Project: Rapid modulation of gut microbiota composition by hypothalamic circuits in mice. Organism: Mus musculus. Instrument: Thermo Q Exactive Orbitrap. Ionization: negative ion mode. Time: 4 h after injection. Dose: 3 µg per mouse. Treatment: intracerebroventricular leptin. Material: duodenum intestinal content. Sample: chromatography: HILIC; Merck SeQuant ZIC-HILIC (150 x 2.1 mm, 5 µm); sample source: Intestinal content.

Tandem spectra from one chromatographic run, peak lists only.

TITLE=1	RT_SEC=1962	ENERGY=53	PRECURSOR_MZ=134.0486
mass int
56.066 25.0
57.038 28.4
85.103 39.0
90.011 39.7
91.990 73.3
92.026 38.2
107.038 35.9
134.049 100.0
END

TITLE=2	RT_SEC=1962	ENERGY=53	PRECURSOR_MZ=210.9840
mass int
58.075 50.1
61.789 55.9
85.723 54.0
91.989 100.0
END

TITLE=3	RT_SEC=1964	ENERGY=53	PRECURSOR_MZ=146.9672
mass int
61.988 100.0
END

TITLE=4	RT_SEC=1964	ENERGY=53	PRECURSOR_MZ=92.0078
mass int
50.966 100.0
END

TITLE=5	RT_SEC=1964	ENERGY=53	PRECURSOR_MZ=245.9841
mass int
61.988 100.0
END

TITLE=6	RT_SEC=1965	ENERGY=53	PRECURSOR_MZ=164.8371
mass int
61.988 100.0
64.309 37.2
85.217 40.7
133.675 40.1
144.618 39.2
164.838 84.5
END

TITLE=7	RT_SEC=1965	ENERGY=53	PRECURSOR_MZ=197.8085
mass int
61.988 100.0
91.988 43.1
91.993 73.3
94.950 38.8
162.841 56.4
END

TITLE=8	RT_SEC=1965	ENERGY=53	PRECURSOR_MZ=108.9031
mass int
54.366 38.2
68.534 39.5
87.638 50.9
91.988 100.0
91.994 85.2
END

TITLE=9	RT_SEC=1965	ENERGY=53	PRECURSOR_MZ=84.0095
mass int
53.175 100.0
55.405 97.1
59.306 78.2
62.244 79.0
63.683 82.6
69.685 90.2
END

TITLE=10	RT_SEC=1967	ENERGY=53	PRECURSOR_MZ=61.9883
mass int
61.988 100.0
END

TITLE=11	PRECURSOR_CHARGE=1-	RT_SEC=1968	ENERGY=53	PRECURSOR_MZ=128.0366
mass int
61.495 12.2
64.229 11.0
64.667 11.2
74.307 13.6
91.991 15.6
128.037 100.0
END

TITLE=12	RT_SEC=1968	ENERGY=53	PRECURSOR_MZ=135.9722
mass int
57.196 5.3
61.988 100.0
82.588 7.6
84.028 6.7
102.543 6.7
122.278 6.9
128.673 5.9
135.972 16.8
END
